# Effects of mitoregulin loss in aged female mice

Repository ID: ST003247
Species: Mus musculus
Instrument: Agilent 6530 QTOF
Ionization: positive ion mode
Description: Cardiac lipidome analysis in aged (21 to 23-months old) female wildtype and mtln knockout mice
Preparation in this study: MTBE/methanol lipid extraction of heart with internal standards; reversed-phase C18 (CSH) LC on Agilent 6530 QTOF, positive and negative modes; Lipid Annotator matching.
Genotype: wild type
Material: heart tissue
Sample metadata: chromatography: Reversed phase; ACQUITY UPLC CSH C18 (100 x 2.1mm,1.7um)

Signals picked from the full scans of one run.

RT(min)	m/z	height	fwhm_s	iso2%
2.72	450.268	1.8e3	12	-
2.73	423.222	2.9e3	8	-
2.73	437.281	2.9e3	11	-
2.73	658.947	2.0e3	21	-
2.73	1352.858	1.9e3	14	80
2.73	338.973	1.7e3	10	-
2.74	451.627	1.5e4	12	-
2.74	644.400	1.3e4	7	18
2.74	658.415	5.7e3	8	-
2.74	602.353	4.8e3	7	-
2.74	656.406	3.5e3	9	-
2.74	579.277	2.9e3	8	-
2.74	439.635	2.5e3	20	-
2.74	205.081	2.3e3	119	-
2.74	630.385	2.1e3	9	-
2.75	557.294	1.0e4	8	11
2.76	655.420	2.8e3	11	-
2.76	436.952	2.1e3	11	-
2.76	448.338	1.9e3	13	-
2.78	412.379	1.6e4	8	-
2.78	339.223	1.7e3	10	-
2.79	550.321	8.2e3	7	10
2.79	620.401	3.0e3	16	-
2.79	834.616	1.8e3	14	-
2.79	480.350	1.7e3	6	-
2.79	441.951	1.6e3	9	-
2.80	661.419	1.8e4	9	-
2.80	441.284	5.3e3	9	-
2.80	540.847	2.3e3	44	-
2.80	405.785	1.9e3	11	-
2.80	533.305	1.8e3	5	-
2.80	1321.824	1.7e3	9	39
2.81	823.539	2.1e3	93	-
2.82	790.589	3.5e3	14	-
2.84	746.562	5.4e3	15	14
2.84	738.966	3.5e3	88	-
2.84	533.415	2.7e3	11	-
2.85	342.336	3.2e3	8	-
2.85	278.248	1.8e3	26	-
2.85	332.207	1.8e3	10	-
